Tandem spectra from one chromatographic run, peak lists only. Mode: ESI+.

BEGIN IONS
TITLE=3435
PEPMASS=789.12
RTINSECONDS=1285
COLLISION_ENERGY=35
438.98 100
END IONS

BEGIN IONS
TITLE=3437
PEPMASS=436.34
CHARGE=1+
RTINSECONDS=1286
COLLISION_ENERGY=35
279.11 10
391.07 100
418.50 29
END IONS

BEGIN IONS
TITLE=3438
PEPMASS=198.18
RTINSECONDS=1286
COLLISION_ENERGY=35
69.10 7
79.02 20
81.02 38
96.02 10
97.21 91
107.09 7
110.65 90
113.92 14
121.00 100
128.12 20
129.97 6
142.00 11
156.83 82
170.02 9
177.90 23
181.10 28
END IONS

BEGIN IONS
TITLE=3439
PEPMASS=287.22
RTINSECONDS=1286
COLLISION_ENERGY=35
187.05 40
223.02 85
268.90 100
END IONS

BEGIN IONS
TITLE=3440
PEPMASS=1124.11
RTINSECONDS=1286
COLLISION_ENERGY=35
523.92 100
582.97 34
797.25 64
801.59 32
992.43 18
END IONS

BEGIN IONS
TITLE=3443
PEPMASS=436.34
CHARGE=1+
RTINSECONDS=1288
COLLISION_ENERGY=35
227.15 6
279.20 5
390.95 100
412.63 4
END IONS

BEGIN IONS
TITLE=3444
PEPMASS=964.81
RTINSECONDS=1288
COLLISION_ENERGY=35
965.27 100
END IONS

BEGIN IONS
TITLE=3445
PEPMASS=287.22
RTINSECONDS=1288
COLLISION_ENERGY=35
111.07 39
159.14 34
196.14 36
224.98 95
247.09 100
265.69 20
268.96 68
END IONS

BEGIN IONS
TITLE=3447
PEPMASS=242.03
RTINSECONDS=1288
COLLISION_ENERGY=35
109.23 9
182.06 12
193.30 6
196.77 6
200.99 100
218.87 7
224.10 5
225.05 8
END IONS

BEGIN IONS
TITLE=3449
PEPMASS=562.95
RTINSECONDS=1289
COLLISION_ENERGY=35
279.08 24
371.28 36
447.33 7
495.52 100
540.02 16
END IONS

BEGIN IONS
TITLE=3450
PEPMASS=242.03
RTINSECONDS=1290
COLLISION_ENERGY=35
104.78 5
183.23 16
200.73 100
219.02 9
END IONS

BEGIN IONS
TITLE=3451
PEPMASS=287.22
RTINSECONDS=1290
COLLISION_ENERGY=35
102.96 100
165.20 60
211.31 81
213.41 67
224.93 50
245.35 85
251.11 37
END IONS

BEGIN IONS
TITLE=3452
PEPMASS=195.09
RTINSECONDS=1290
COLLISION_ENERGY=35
88.89 19
132.84 26
138.04 100
138.92 3
151.03 4
153.95 13
177.03 10
END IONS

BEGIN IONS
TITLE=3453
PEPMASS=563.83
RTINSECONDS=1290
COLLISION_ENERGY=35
211.21 26
227.27 65
340.42 44
371.47 88
388.46 35
517.54 32
554.80 100
END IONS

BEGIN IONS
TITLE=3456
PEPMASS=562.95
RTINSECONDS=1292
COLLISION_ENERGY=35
467.09 100
499.21 33
END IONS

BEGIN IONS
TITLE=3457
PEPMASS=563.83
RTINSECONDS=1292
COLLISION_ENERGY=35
313.45 30
370.45 68
450.98 100
517.97 44
527.65 65
538.65 69
563.83 49
END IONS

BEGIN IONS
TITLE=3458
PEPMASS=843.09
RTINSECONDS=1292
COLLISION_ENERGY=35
788.84 100
811.79 42
END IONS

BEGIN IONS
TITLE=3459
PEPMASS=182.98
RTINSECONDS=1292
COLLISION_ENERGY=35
141.84 100
159.82 5
END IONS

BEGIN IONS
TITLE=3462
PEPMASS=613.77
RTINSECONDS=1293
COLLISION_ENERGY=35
510.58 100
555.12 42
590.47 30
END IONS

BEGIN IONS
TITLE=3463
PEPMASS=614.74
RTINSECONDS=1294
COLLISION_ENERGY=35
587.24 100
615.01 80
END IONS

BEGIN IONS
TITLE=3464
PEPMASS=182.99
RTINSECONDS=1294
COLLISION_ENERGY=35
141.84 100
END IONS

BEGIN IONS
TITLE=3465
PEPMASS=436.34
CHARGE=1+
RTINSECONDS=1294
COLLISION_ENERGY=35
166.40 11
175.00 3
221.54 7
259.99 8
262.74 5
322.01 6
392.08 100
413.69 12
419.43 13
END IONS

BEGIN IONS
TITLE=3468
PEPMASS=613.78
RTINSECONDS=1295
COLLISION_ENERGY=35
182.00 100
END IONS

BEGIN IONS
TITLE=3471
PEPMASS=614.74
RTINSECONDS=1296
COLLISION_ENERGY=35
341.92 57
614.68 100
END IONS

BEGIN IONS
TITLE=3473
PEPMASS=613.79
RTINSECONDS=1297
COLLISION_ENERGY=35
455.25 10
519.92 20
539.39 32
568.21 100
END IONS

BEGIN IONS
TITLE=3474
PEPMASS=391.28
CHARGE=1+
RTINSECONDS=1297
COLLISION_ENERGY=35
149.01 100
149.93 58
260.97 16
273.90 7
279.95 60
346.30 11
347.38 14
383.01 22
END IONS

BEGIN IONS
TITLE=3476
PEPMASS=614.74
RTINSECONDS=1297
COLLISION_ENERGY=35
525.69 100
END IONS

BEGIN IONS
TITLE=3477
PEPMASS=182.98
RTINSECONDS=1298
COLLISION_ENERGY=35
141.90 100
159.82 6
END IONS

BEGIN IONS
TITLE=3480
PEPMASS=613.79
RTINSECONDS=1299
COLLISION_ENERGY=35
363.48 100
END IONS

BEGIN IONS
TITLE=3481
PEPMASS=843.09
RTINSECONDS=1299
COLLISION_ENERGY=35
670.13 100
END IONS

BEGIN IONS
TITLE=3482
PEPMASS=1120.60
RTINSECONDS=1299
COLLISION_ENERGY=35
464.38 100
599.48 29
945.91 13
990.22 34
END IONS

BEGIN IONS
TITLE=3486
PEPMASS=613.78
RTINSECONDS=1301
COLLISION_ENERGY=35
356.15 100
397.19 29
END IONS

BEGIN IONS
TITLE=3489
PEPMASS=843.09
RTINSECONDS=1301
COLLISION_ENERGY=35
476.71 24
742.24 100
752.35 94
END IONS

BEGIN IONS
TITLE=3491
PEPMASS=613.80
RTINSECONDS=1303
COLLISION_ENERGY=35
179.74 100
207.01 36
END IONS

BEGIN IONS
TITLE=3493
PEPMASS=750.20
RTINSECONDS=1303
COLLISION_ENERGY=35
387.25 83
729.59 100
731.25 65
END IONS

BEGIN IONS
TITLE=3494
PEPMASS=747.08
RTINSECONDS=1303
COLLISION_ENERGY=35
394.09 100
END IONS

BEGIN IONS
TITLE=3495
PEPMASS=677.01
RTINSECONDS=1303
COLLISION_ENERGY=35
242.61 43
675.20 100
END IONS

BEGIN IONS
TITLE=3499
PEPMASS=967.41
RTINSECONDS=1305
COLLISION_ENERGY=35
849.14 100
END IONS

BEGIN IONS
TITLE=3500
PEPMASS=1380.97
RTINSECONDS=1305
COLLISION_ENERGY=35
543.01 59
1002.58 100
END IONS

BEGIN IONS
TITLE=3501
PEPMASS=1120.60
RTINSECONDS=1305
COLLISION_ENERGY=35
748.44 26
794.28 100
931.80 24
END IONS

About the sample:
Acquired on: LTQ-FT (Thermo Fisher Scientific)
Sample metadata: blank or medium control
Data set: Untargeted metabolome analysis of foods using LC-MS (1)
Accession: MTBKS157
